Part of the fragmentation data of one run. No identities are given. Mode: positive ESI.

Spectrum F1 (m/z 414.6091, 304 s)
strong (>30%): 395.2186 396.2229 397.2198
medium (5-30%): 126.1108 143.0733 144.0842 155.0737 157.0791 169.0923 171.0694 239.0588 258.2425 327.1660 328.2379 343.1366 350.9771 366.1411 384.2308 385.0218 386.1182 398.2217 399.3509

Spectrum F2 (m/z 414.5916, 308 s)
strong (>30%): 343.2443 396.2810 406.1558 412.3263
medium (5-30%): 131.0499 133.0717 157.0552 158.9781 171.0637 178.0463 197.1764 206.1049 253.0894 384.1855 395.2209 397.1741 398.1463 398.3883 398.6834 399.3004 404.2431 410.8343

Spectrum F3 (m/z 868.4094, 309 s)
strong (>30%): 850.4755 851.4785 866.4460
medium (5-30%): 704.4193 720.4396 721.3820 722.3904 808.4296 809.4090 852.4801
weak (<5%): 396.2711 412.2685 414.3240 705.4252 723.4277 810.3725 847.8713 848.5399 849.0672 849.4686 850.7979 865.4330

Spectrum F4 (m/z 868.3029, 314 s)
strong (>30%): 720.3844 850.4695 866.4608
medium (5-30%): 394.2526 412.3112 413.3112 721.3871 722.4379 723.3750 808.3929 809.3588 848.4412 849.3922 851.4655
weak (<5%): 396.3038 414.2943 415.2574 416.2501 705.5082 832.1262 852.5737 865.4194

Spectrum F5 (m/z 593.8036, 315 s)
strong (>30%): 432.3346
medium (5-30%): 414.3365 433.3195 574.3176 575.3107 576.3326 577.2294
weak (<5%): 251.1893 578.2169 590.2782

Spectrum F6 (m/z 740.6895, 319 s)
strong (>30%): 594.3171 595.3623
medium (5-30%): 432.3393 433.3011 720.3493
weak (<5%): 265.9600 414.3003 431.2719 433.4823 596.3195 713.4594 721.3359 722.4669 738.3445

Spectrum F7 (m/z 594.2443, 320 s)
strong (>30%): 432.3250 574.3202 575.3580 576.2529 577.2491
medium (5-30%): 414.2958 433.2949 461.2307 578.2340
weak (<5%): 195.0917 205.0050 225.0689 342.2000 386.9284 430.3607 434.3038 528.9601 546.9469 559.1820 574.7726 576.4384 592.1665

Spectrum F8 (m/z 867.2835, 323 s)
strong (>30%): 720.4513 721.3968 722.3747
medium (5-30%): 394.3038 412.3291 413.3719 414.3587 723.4131 850.4574
weak (<5%): 380.3237 395.3040 415.3317 574.3257 576.3524

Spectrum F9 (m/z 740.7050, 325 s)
strong (>30%): 432.3073 594.3309 595.3483
medium (5-30%): 433.2852 596.2687 693.9360 695.0515 706.0113 720.4255 721.3698 722.0310 722.3455 723.1060 738.4443
weak (<5%): 368.8038 430.1609 576.2668 675.9573 677.1307 692.9552 704.0207 721.6493

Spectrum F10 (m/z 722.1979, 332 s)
strong (>30%): 414.3036 576.2826 577.2885
medium (5-30%): 415.3267 560.3934 578.3022 720.3950
weak (<5%): 378.3314 380.2066 396.3014 398.4270 399.4680 412.2747 561.3466 658.1279 704.3839

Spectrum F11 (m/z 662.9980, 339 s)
strong (>30%): 341.0322 343.0104
medium (5-30%): 342.0362 344.0388 558.2756
weak (<5%): 345.0656 495.2854 645.0297

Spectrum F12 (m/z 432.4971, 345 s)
strong (>30%): 126.0632 147.0726 183.1083 223.0996 225.1406 251.1141 252.1079 412.9643 414.3335
medium (5-30%): 142.0779 145.0974 157.0487 164.0829 165.9906 171.1286 269.1817 270.0847 274.1158 281.2718 387.9280 396.2421 415.3242

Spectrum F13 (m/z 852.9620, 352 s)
strong (>30%): 706.4393 707.4310
medium (5-30%): 398.2908 399.3046 708.3922
weak (<5%): 380.2693 560.3430 561.2949

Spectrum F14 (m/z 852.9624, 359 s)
strong (>30%): 706.4361 707.3951
medium (5-30%): 398.3048 399.2934 708.4142
weak (<5%): 380.3381 560.3647

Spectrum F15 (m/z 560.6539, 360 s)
strong (>30%): 398.3317 399.3166
medium (5-30%): 380.3222
weak (<5%): 366.2892 400.2744 542.2849 543.3644

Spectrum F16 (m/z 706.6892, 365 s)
strong (>30%): 398.3605 560.3569 561.3488
medium (5-30%): 399.3232 562.3306
weak (<5%): 380.3002 688.2959

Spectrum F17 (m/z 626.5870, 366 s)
strong (>30%): 494.2861 608.3268 609.3500
medium (5-30%): 227.1711 253.1651 298.1495 381.2103 382.1561 383.2689 384.2131 399.2366 400.2405 411.1845 449.2177 484.3167 488.0810 495.2934 512.2981 513.2870 514.3257 610.2961
weak (<5%): 267.2309

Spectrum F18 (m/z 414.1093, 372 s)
strong (>30%): 396.2899 397.2870
medium (5-30%): 382.2557 384.1834 394.2893 395.2975 398.3628 412.3429
weak (<5%): 194.9779 205.9987 251.1077 269.1089 325.1803 368.8977 394.8942

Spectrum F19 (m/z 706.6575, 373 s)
strong (>30%): 398.3351 560.3558 561.3559
medium (5-30%): 380.3212 399.3365 704.4456
weak (<5%): 562.3651 631.3864 674.4559 688.3130

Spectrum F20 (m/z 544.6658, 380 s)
strong (>30%): 398.3058 399.2961
medium (5-30%): 366.2795 380.3339 381.3041 384.2638
weak (<5%): 157.0594 272.1108 367.1764 382.1910 400.3324 412.4563 426.2033 453.2723 454.3225 483.1783 512.3172 528.3804

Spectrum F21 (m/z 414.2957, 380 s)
strong (>30%): 396.2884 397.2671 412.2986
medium (5-30%): 384.2926 394.2559 398.2900
weak (<5%): 142.9907 157.0829 169.1156 173.0518 179.1666 187.0845 195.0761 209.0599 211.1119 246.0534 251.0954 253.2309 267.1688 358.2344 395.1910 399.2887

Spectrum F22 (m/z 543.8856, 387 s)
strong (>30%): 440.3420 441.3391
medium (5-30%): 380.3343
weak (<5%): 381.3527 398.3638 442.3077

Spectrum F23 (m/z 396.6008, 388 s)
strong (>30%): 159.0027 368.1353 380.2668
medium (5-30%): 129.1284 131.0695 142.0283 147.1479 148.0959 157.1727 163.1470 171.1184 211.0313 253.1482 288.2692 325.2033 334.1758 354.2714 358.2414 366.2129 377.0129 378.2607 381.2808

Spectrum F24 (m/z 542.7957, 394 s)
strong (>30%): 440.3187 441.3114
medium (5-30%): 380.2623 381.2910 398.3330
weak (<5%): 380.3623 399.3326 426.3063 442.3528 525.2542 526.0785

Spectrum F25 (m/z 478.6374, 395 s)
strong (>30%): 380.3135 398.3112
medium (5-30%): 381.2873 399.3088
weak (<5%): 382.3112 400.3546

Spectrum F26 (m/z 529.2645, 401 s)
strong (>30%): 441.2412 457.2050 509.2387
medium (5-30%): 285.0904 355.1757 367.2061 442.2098 458.1992 510.2519
weak (<5%): 273.0687 286.1135 353.1694 439.2160 443.2064 459.2362

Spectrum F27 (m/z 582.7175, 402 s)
strong (>30%): 440.3597
medium (5-30%): 380.3316 381.3062 441.3232 525.2601
weak (<5%): 366.3317 442.3144

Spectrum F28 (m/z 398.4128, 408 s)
strong (>30%): 157.0195 197.0498 327.2285 382.3576 396.2700
medium (5-30%): 126.0903 129.0321 142.1215 144.1697 145.0027 147.1115 159.0673 165.0439 166.1183 171.1256 174.1468 199.0760 211.0624 253.1327 369.3724 380.2853 383.2543

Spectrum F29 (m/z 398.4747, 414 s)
strong (>30%): 145.0946 157.0495 159.1498 185.1613 253.1515 327.2148 382.2910 383.2875 396.2011
medium (5-30%): 117.1370 131.0558 133.1629 141.0432 143.0877 147.0986 169.1043 197.0819 225.1022 328.2297 354.1165 368.1282 380.2718

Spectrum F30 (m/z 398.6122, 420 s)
strong (>30%): 126.1085 129.0515 157.0828 159.0676 197.0223 211.0615 253.1404 327.3430 368.2118 380.3069 382.4188 383.2975
medium (5-30%): 121.1032 145.0063 151.0336 171.1185 211.2081 213.1153 225.1746 226.2093 352.0844 384.3030

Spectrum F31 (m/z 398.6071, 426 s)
strong (>30%): 157.1077 253.1821 327.2728 368.1596 382.2056 396.3881
medium (5-30%): 126.1267 128.1426 129.0862 131.0432 142.0540 143.0302 145.1376 147.0766 159.0876 183.0773 197.0778 211.0453 328.2377 369.1993 380.2459 383.2963

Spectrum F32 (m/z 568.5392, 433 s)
strong (>30%): 281.1452 509.2898 525.3094
medium (5-30%): 282.1151 510.2888 526.2954
weak (<5%): 353.1502 527.2535 551.2630 552.1996

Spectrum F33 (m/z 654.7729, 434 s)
strong (>30%): 635.3124 636.3541 637.3170
medium (5-30%): 295.1648 326.1763 409.2728 411.3289 427.2625 428.2154 439.2754 512.2195 522.3174 541.2847 568.2661 569.2942 593.1714 610.3661 617.2044 635.9936 638.2527
weak (<5%): 410.0802 540.2694

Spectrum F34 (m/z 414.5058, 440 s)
strong (>30%): 150.1286 204.1008 382.2720 396.2675 397.2984
medium (5-30%): 147.1479 151.0995 157.1113 159.0332 171.0876 253.1596 271.1163 383.2859 398.2080 412.3447
weak (<5%): 126.1305 145.0754 164.1413 176.1662 205.1131 211.1631 254.1333

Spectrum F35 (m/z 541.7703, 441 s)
strong (>30%): 495.3757 496.3467
medium (5-30%): 396.2934 440.3171 441.3332 497.3335
weak (<5%): 424.2240 426.3582 442.3297 482.1120 522.2460 523.1595 524.3004 525.2177

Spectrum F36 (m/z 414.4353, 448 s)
strong (>30%): 150.0847 204.1316 382.2754 396.2492 397.2712
medium (5-30%): 151.0953 176.0578 178.1624 184.0255 191.1701 197.0479 205.0781 253.2307 354.0981 383.2589 393.2102 395.0872 398.2964 412.3519
weak (<5%): 131.1327 271.1569 355.0673

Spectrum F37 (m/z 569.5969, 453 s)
strong (>30%): 509.2743 510.2509
medium (5-30%): 353.1732 511.2723
weak (<5%): 354.1680

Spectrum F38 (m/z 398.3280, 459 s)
strong (>30%): 157.0880 166.1332 171.0747 253.1726 271.2083 327.2631 378.1770 379.3262 380.2117 381.2974 384.2078 396.2677
medium (5-30%): 145.0904 159.0587 183.1079 204.1491 281.1683 328.1885 337.2393 366.1314 383.2467 388.1374

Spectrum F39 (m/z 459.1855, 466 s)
strong (>30%): 277.1396 359.2170 405.2452 421.2271 423.2721 439.2593 440.2137 441.2694 442.2238
medium (5-30%): 323.1490 335.1778 339.1670 369.1894 371.1609 381.2068 387.0992 395.3124 411.2931 413.1961 422.2071 424.2263 426.2306

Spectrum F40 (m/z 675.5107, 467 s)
strong (>30%): 631.2673 632.3054 657.3232 658.3373
medium (5-30%): 490.2673 528.3575 585.3002 586.2570 603.3400 604.2897 613.2702 614.2763 629.3225 630.3035 633.2844 639.3469 647.3445 648.3508 656.1049 659.2361
weak (<5%): 529.2916 534.3312

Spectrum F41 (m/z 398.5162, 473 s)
strong (>30%): 253.1321 309.1023 324.2007 336.1406 341.1678 368.1593 379.2447 380.1794 381.1747 382.2872
medium (5-30%): 129.0686 142.0148 173.1405 211.1293 271.1146 311.1723 320.2097 340.1422 354.2471 369.1388 383.1465 388.1995

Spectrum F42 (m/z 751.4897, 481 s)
strong (>30%): 340.1711 358.1178
medium (5-30%): 253.1480 341.1568 359.1575 375.1568 376.1024 376.6501 377.2001 377.7599 733.2385
weak (<5%): 212.1041 269.0622 292.0544 295.2186 378.2998 378.8426 379.9628 384.0123 715.3405 716.2850 731.4141

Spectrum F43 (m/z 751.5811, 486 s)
strong (>30%): 340.1691 358.1306
medium (5-30%): 251.1229 292.1517 293.1667 330.2059 341.0820 359.1357 376.1128 715.1066 733.0367
weak (<5%): 253.1603 279.1050 281.1686 310.1190 311.1685 360.0854 377.4425 538.8974 715.3353 716.3185 719.2643

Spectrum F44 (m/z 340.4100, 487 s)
strong (>30%): 211.1494 251.1316 281.1162 292.1380 310.1478 311.1309 322.0950 323.1604
medium (5-30%): 130.0555 185.1397 199.1080 212.1750 225.0986 253.0938 279.0992 280.1167 282.1292 293.1207 294.1245 295.1139 304.1539 306.0919

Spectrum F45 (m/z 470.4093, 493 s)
strong (>30%): 314.1087
medium (5-30%): 315.0853 380.1506 396.1705 434.1964 452.2060 453.2032
weak (<5%): 227.1656 248.0672 255.1427 294.1066 381.1802 397.1404 398.1612

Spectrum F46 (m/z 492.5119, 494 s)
strong (>30%): 191.9912 217.9767 247.0066 354.0631 408.1548 474.1848
medium (5-30%): 192.9788 235.9387 245.9543 247.9759 258.0346 270.0816 284.9829 297.2576 323.2103 336.0829 337.1027 409.1679 418.1694 475.1699 476.2073
weak (<5%): 419.2249

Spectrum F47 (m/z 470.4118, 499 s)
strong (>30%): 314.1123
medium (5-30%): 315.0910 380.1601 396.1658 398.1141 434.1997 452.1791
weak (<5%): 211.1060 227.2041 269.1504 283.2050 294.1057 316.0560 381.1378 382.1156 397.2121 399.1841 414.1796 435.1844 453.1696

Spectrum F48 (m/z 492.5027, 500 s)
strong (>30%): 191.9922 218.0044 247.0110 270.0081 354.0843 474.2076 476.2076
medium (5-30%): 232.0377 235.9628 248.0463 323.1324 336.0198 337.1176 355.0608 377.1375 408.1359 409.2447 418.1865 456.1651 458.1602 473.0988 475.1656

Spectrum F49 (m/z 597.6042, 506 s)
strong (>30%): 509.2522 510.2578
medium (5-30%): 353.1424 511.2887
weak (<5%): 439.2238 508.2399 578.2999 579.0214 579.2788 580.2000

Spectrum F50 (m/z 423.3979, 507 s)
strong (>30%): 361.2152 363.2438 405.2442
medium (5-30%): 223.0633 335.1080 345.1964 362.1935 364.2155 369.1411 387.2392 403.2593 404.2470 406.2635
weak (<5%): 255.1817 277.1146 305.1453 343.1770 353.1667 377.2916 378.2769 381.2630 395.2618

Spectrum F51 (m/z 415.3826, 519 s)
strong (>30%): 119.0595 295.0748
medium (5-30%): 133.0619 246.9794 276.9897 294.8077 296.1917 386.2352 397.2355 398.1803
weak (<5%): 117.0727 120.0976 127.0714 151.0878 258.8309 278.0515 279.0530 301.0844 311.2363 356.0842 387.1500 396.8902

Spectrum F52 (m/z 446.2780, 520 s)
strong (>30%): 175.1096 428.2578 429.2743
medium (5-30%): 176.1338 216.0741 260.0064 262.1389 271.1657 272.0349 298.0529 321.9718 329.1799 336.0161 360.1526 384.1841 398.1954 409.2270 410.1820 415.1503 426.2873 427.2330 430.2260

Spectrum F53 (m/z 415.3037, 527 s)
strong (>30%): 386.1277
medium (5-30%): 119.1032 165.0016 368.1735 387.1355 395.2685 396.2466 397.0941
weak (<5%): 133.0500 213.1933 251.1357 271.2695 277.0433 295.0519 369.1633

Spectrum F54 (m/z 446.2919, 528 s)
strong (>30%): 247.1626 428.2530 429.2710
medium (5-30%): 175.1624 216.0934 272.0756 336.1716 384.2184 399.2748 411.2960 426.3183 427.3115
weak (<5%): 177.0898 248.1759 260.0479 268.1196 298.0815 385.2917 408.2709 409.2902 417.2984 430.3294

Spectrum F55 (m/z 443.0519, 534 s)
strong (>30%): 423.2463 425.2498
medium (5-30%): 261.1136 301.1367 315.2125 319.1224 341.1505 343.1912 355.2025 371.2334 381.2928 405.2550 406.2619 407.2777 408.2556 424.2634 426.2402
weak (<5%): 229.1704 297.1031 329.2199 353.0717 395.2116

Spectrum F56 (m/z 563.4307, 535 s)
strong (>30%): 519.1949
medium (5-30%): 342.1489 435.2404 465.1682 491.1111 517.0858 518.1733 519.8898 520.1624 544.2206 545.1492 546.0684 547.1610
weak (<5%): 264.1468 360.2305 393.3347 405.1484 502.0644 505.9927 518.8905 532.2094 552.4608

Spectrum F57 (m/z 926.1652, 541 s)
strong (>30%): 847.5900 848.5677 865.6123
medium (5-30%): 653.4000 830.5460 849.5813 866.6133 867.6080
weak (<5%): 269.2242 291.0882 435.3320 576.3512 654.3409 812.3743 812.7226 829.5533 831.5081 850.7406

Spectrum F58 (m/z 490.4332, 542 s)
strong (>30%): 266.0374 472.2529 473.2802
medium (5-30%): 191.9838 230.0588 247.0217 267.0962 292.0195 293.0674 322.1335 334.1243 349.0599 454.2280 455.0705 471.2293 474.3112
weak (<5%): 350.2076 393.2969 411.3050 436.2250 456.1799 473.9137

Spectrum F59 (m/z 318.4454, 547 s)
strong (>30%): 282.2808 300.2551
medium (5-30%): 265.2770 283.2557 301.2734
weak (<5%): 264.2722 266.2210 270.2733

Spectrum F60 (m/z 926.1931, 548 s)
strong (>30%): 847.5755 848.6069 865.5811 866.6063
medium (5-30%): 318.3071 481.3282 484.2824 494.1920 576.2429 594.2938 653.3248 830.5945 843.3433 843.9844 844.5253 845.4865 849.6010 867.6479 905.4913 906.2943 907.1405 907.3757

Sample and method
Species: Fungi
Mass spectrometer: amaZon X
Study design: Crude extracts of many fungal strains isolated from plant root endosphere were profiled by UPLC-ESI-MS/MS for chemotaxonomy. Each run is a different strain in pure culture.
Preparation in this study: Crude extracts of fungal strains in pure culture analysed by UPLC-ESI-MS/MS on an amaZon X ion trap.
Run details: material: crude extract of pure fungal culture; method: UPLC-ESI-MS/MS, amaZon X; setting: root endosphere isolate
Project: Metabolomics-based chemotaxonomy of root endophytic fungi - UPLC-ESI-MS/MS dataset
